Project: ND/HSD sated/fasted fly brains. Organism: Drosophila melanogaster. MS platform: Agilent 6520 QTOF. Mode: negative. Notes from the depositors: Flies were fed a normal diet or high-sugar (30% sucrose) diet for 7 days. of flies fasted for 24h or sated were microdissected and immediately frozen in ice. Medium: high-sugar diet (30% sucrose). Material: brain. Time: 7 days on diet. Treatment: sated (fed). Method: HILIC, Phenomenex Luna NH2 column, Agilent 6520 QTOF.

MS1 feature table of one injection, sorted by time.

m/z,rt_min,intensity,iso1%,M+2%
371.973,21.70,1.2e3,-,-
311.902,21.70,9.0e2,-,-
125.024,21.70,7.6e2,-,-
740.187,21.70,6.6e2,-,-
534.944,21.72,1.7e3,42,29
374.852,21.72,8.3e2,-,-
586.927,21.72,6.9e2,-,-
157.122,21.74,1.4e3,-,-
198.954,21.74,1.2e3,-,-
416.101,21.74,6.7e2,-,-
259.921,21.75,1.3e3,-,-
430.834,21.75,1.2e3,-,-
594.772,21.75,8.0e2,-,-
192.904,21.77,1.8e3,-,-
138.939,21.80,1.1e3,-,-
371.977,21.80,8.0e2,-,-
354.855,21.84,1.2e3,-,-
134.976,21.84,7.6e2,-,-
184.986,21.85,1.2e3,-,-
150.940,21.85,1.0e3,-,-
413.876,21.85,8.3e2,-,-
254.959,21.85,7.5e2,-,-
123.035,21.85,6.8e2,-,-
293.891,21.87,1.8e3,-,-
288.909,21.87,1.2e3,-,-
294.885,21.89,2.1e3,-,-
372.862,21.89,1.4e3,-,-
519.849,21.89,1.2e3,-,-
176.933,21.89,1.2e3,-,-
186.979,21.89,8.2e2,-,-
442.868,21.90,8.5e2,-,-
520.846,21.90,7.8e2,-,-
167.026,21.90,7.3e2,-,-
212.911,21.92,9.0e2,-,-
490.799,21.92,8.7e2,-,-
580.812,21.92,7.8e2,-,-
330.903,21.94,1.1e3,-,-
98.953,21.94,1.1e3,-,-
311.906,21.94,9.9e2,-,-
553.815,21.94,7.0e2,-,-
196.908,21.95,1.2e3,-,-
413.823,21.95,9.2e2,-,-
321.220,21.95,9.0e2,-,-
176.045,21.97,8.4e2,-,-
379.988,21.99,1.0e3,-,-
141.016,21.99,8.6e2,-,-
252.924,22.00,1.3e3,-,-
458.830,22.00,9.5e2,-,-
416.873,22.02,1.3e3,-,-
353.861,22.02,8.3e2,-,-
343.995,22.02,8.0e2,-,-
233.043,22.02,6.4e2,-,-
176.980,22.07,1.0e3,-,-
956.974,22.07,9.9e2,-,-
143.110,22.07,6.4e2,-,-
314.887,22.09,7.6e2,-,-
580.817,22.10,7.6e2,-,-
520.850,22.10,7.3e2,-,-
138.938,22.12,1.1e3,-,-
358.878,22.12,8.8e2,33,-
254.908,22.14,1.1e3,-,-
192.904,22.15,1.9e3,-,-
324.931,22.15,1.2e3,-,-
325.933,22.15,9.4e2,-,-
419.921,22.15,8.6e2,-,-
383.900,22.15,7.9e2,-,-
461.878,22.15,7.8e2,-,-
94.982,22.15,6.6e2,-,-
149.968,22.17,1.9e3,-,-
157.124,22.17,1.2e3,-,-
150.943,22.17,6.7e2,-,-
78.960,22.19,1.7e3,-,-
497.896,22.19,1.0e3,42,-
186.975,22.19,9.9e2,-,-
255.236,22.19,9.6e2,-,-
557.858,22.19,8.4e2,-,-
640.785,22.19,6.5e2,-,-
186.977,22.20,9.8e2,-,-
272.881,22.24,1.2e3,-,-
143.107,22.24,6.4e2,-,-
254.956,22.25,7.9e2,-,-
121.128,22.25,7.9e2,-,-
321.217,22.25,6.8e2,-,-
293.892,22.27,2.0e3,-,-
212.912,22.27,9.8e2,-,-
287.912,22.27,9.7e2,-,-
358.878,22.29,9.0e2,-,-
259.921,22.30,1.5e3,-,-
254.906,22.30,1.1e3,-,-
364.890,22.30,7.9e2,-,-
499.841,22.32,7.8e2,-,-
358.883,22.34,1.4e3,-,-
519.846,22.34,1.2e3,-,-
212.915,22.35,7.6e2,-,-
734.766,22.35,7.3e2,-,-
372.863,22.37,1.2e3,-,-
399.864,22.37,7.4e2,-,-
150.938,22.40,8.4e2,-,-
276.881,22.40,6.6e2,-,-
311.906,22.42,9.6e2,-,-
